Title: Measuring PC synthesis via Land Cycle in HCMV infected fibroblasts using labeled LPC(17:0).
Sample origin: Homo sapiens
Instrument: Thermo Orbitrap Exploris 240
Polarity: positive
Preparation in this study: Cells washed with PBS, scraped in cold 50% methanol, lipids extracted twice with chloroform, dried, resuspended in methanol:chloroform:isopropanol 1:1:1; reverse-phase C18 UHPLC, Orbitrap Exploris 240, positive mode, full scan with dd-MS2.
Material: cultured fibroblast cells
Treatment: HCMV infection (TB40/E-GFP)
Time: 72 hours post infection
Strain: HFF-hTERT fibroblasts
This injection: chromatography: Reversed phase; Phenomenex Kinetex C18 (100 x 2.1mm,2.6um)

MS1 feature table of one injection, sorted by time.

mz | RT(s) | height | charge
766.744 | 686 | 9.4e4 | 1
832.739 | 686 | 9.4e5 | 1
916.833 | 686 | 7.5e5 | -
928.832 | 686 | 2.6e5 | -
838.698 | 686 | 1.9e5 | -
849.695 | 686 | 1.1e5 | 1
865.805 | 686 | 9.3e4 | -
870.754 | 687 | 7.0e5 | 1
844.739 | 687 | 3.9e5 | 1
874.786 | 687 | 9.3e4 | -
875.710 | 688 | 2.0e5 | 1
442.295 | 688 | 8.6e4 | -
890.817 | 689 | 7.4e5 | 1
825.770 | 689 | 6.2e5 | 1
909.864 | 689 | 5.6e5 | 1
954.848 | 689 | 5.0e5 | 1
862.786 | 689 | 2.9e5 | -
929.836 | 689 | 2.6e5 | -
830.726 | 689 | 1.7e5 | 1
792.759 | 689 | 9.8e4 | -
825.694 | 690 | 7.1e5 | 1
841.668 | 690 | 9.4e4 | 1
917.699 | 691 | 1.5e5 | 1
966.848 | 691 | 6.4e5 | 1
782.723 | 691 | 6.1e5 | 1
866.817 | 691 | 3.7e5 | 1
938.817 | 691 | 3.2e5 | 1
923.781 | 691 | 1.8e5 | 1
952.833 | 691 | 1.7e5 | 1
787.679 | 691 | 1.3e5 | 1
278.245 | 691 | 1.0e5 | -
911.871 | 691 | 9.3e4 | -
824.769 | 691 | 8.2e4 | -
863.787 | 692 | 3.4e5 | -
592.463 | 692 | 1.1e5 | -
864.714 | 693 | 1.7e5 | -
772.697 | 694 | 5.4e5 | 1
688.603 | 694 | 5.2e5 | 1
693.558 | 694 | 3.6e5 | 1
758.681 | 694 | 1.0e5 | 1
